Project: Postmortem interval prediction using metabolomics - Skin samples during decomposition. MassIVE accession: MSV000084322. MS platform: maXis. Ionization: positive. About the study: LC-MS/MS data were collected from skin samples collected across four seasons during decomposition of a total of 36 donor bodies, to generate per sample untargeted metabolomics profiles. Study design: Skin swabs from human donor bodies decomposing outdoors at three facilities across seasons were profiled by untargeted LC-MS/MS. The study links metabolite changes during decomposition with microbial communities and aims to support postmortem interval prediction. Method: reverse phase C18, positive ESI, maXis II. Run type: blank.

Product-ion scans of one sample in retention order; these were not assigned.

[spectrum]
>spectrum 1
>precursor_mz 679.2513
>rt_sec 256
337.102|79.7
338.106|10.1
365.134|100.0
366.137|26.0

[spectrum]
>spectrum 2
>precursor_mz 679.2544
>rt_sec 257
337.107|50.4
338.103|8.6
365.029|4.3
365.136|100.0
366.102|8.1
366.140|22.3
367.114|3.6

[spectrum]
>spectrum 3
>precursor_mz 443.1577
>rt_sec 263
90.927|7.7
233.011|9.5
233.079|100.0
234.059|4.6
234.073|7.7
235.891|3.7
268.039|10.4
293.257|5.3
303.111|8.5
309.076|7.5
339.209|6.0
341.234|7.8
342.239|7.8
385.234|9.9
397.117|7.1
404.074|5.8
405.046|8.5
407.145|7.3
410.144|4.8
435.023|7.0

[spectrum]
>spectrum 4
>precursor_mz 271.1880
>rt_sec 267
103.074|10.2
149.066|9.6
211.101|10.0
211.205|6.7
229.206|18.2
249.070|7.4
271.189|100.0

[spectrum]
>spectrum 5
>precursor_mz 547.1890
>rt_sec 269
233.075|10.5
337.026|3.7
337.104|100.0
337.184|3.7
338.108|19.0

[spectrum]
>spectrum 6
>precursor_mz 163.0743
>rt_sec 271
80.469|5.4
105.032|89.6
107.220|9.1
163.073|100.0

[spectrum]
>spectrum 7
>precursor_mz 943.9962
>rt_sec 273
233.065|8.1
317.996|13.9
331.171|10.8
339.212|10.2
341.212|10.5
342.786|15.9
371.242|7.5
388.194|14.2
399.104|10.2
409.074|14.2
423.450|4.4
454.270|8.8
599.288|15.9
616.963|14.9
657.120|6.1
796.854|8.1
803.075|7.8
875.310|19.0
943.987|100.0

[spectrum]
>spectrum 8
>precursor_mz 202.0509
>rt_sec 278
91.054|82.0
176.956|30.8
185.135|100.0

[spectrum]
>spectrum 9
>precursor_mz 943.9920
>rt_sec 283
161.081|8.8
197.101|14.5
233.062|11.5
330.157|14.2
338.112|8.5
379.141|8.8
407.321|12.9
423.084|11.5
457.202|9.9
571.021|11.5
579.283|10.4
591.111|11.5
598.272|17.3
600.999|11.0
649.564|11.2
662.857|10.1
744.734|11.5
771.273|12.3
792.019|11.0
865.202|9.3
883.191|11.0
943.996|100.0

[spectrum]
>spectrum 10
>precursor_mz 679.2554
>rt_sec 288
337.101|61.5
338.104|8.6
365.136|100.0
366.137|24.7
367.141|4.1

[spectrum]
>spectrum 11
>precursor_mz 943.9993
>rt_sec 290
193.120|15.6
226.009|19.0
233.074|22.4
278.199|18.7
304.955|25.2
319.053|15.0
326.760|11.6
337.122|14.3
365.122|13.6
567.022|11.6
608.211|12.2
609.078|10.2
609.382|10.9
621.913|11.9
663.252|17.7
675.956|15.0
694.249|20.1
707.346|11.2
716.377|15.0
801.538|14.6
899.232|11.9
944.000|100.0

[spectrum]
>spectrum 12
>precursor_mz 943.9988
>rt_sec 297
225.147|11.5
257.086|14.9
337.090|5.0
338.130|11.1
341.194|7.9
365.137|9.5
429.252|11.3
467.052|9.0
486.063|12.9
506.154|9.9
527.233|5.0
563.143|10.4
566.024|10.4
657.408|5.2
659.112|11.7
672.893|8.8
728.949|7.2
735.312|9.0
741.097|7.2
805.408|6.1
941.999|8.3
943.992|100.0

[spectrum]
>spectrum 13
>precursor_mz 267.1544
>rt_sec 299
111.123|89.6
141.163|57.2
197.024|100.0
207.051|63.6
229.070|59.8
247.214|33.8
249.172|57.2
249.197|45.4
251.157|67.5
265.140|68.8
265.189|46.8
265.249|62.3

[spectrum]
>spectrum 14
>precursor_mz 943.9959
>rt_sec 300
79.051|50.7
231.996|47.9
271.022|46.6
295.089|100.0
336.165|20.5
336.688|71.2
337.104|72.6
369.133|52.1
409.024|49.3
409.937|86.3
565.948|56.2
678.940|41.1
798.851|21.9
942.092|56.2

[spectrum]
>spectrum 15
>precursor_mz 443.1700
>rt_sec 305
97.070|14.0
228.036|14.6
233.044|18.7
233.080|100.0
234.082|14.4
235.078|6.9
277.065|7.7
304.198|10.5
340.236|5.8
344.228|3.4
413.268|5.8
438.232|6.0

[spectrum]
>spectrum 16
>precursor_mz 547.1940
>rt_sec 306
233.083|10.5
337.104|100.0
338.107|18.3
339.111|5.2

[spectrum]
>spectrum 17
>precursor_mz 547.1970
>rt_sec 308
233.080|15.5
337.036|5.8
337.106|100.0
338.030|3.1
338.110|15.4
339.068|3.4
339.116|3.2

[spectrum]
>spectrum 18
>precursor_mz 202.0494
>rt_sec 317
159.958|15.0
184.148|11.7
202.047|100.0

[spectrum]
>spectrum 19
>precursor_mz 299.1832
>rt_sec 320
127.113|22.6
153.159|9.4
165.107|5.5
217.045|11.5
239.247|32.3
257.242|27.3
257.258|24.1
257.316|6.6
279.224|7.3
297.214|7.9
299.183|100.0

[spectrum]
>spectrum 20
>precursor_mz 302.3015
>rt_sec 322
111.041|100.0
167.212|17.6
214.975|31.1
233.081|50.0
247.244|56.7
260.241|83.8
267.167|93.3
277.082|66.2
285.284|52.7

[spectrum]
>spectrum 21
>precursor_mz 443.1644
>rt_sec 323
217.050|10.8
233.076|100.0
234.052|8.0
234.078|8.2
234.791|5.2
285.087|6.0
307.091|7.8
329.188|9.6
337.087|15.3
359.237|14.3
383.337|12.7
407.040|7.0
415.068|6.2

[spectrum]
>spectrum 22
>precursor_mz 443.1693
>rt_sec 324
123.118|11.9
233.075|100.0
233.197|7.7
234.066|4.9
241.974|9.1
312.152|8.2
333.077|6.9
341.231|9.3
355.135|14.6
363.090|6.6
371.059|10.0
371.153|17.3
427.332|8.4
441.257|9.1
441.303|5.8

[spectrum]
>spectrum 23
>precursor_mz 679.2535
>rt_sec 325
337.102|52.2
338.110|10.6
365.133|100.0
366.137|14.1

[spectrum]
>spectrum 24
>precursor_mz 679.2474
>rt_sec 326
337.106|36.7
338.107|8.0
339.113|3.1
365.137|100.0
366.093|3.3
366.138|15.0
367.139|3.7

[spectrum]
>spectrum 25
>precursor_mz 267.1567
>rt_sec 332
85.094|22.3
202.993|9.9
245.001|13.2
249.158|13.0
249.207|9.4
267.156|100.0

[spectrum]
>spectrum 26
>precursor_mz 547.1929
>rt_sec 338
233.076|13.0
234.082|3.6
337.001|3.7
337.105|100.0
338.109|15.5

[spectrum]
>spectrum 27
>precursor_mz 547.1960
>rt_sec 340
233.074|12.5
337.047|10.2
337.103|100.0
338.112|21.7

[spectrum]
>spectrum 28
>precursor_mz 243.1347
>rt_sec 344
201.158|100.0
208.948|56.3

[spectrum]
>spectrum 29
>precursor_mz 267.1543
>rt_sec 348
97.105|14.4
123.103|10.9
191.112|11.2
205.200|9.9
231.146|17.3
243.062|9.6
250.137|19.5
251.121|9.3
267.158|100.0

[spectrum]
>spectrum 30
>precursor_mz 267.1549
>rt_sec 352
239.139|15.0
240.187|5.0
246.044|18.6
265.142|7.8
267.159|100.0
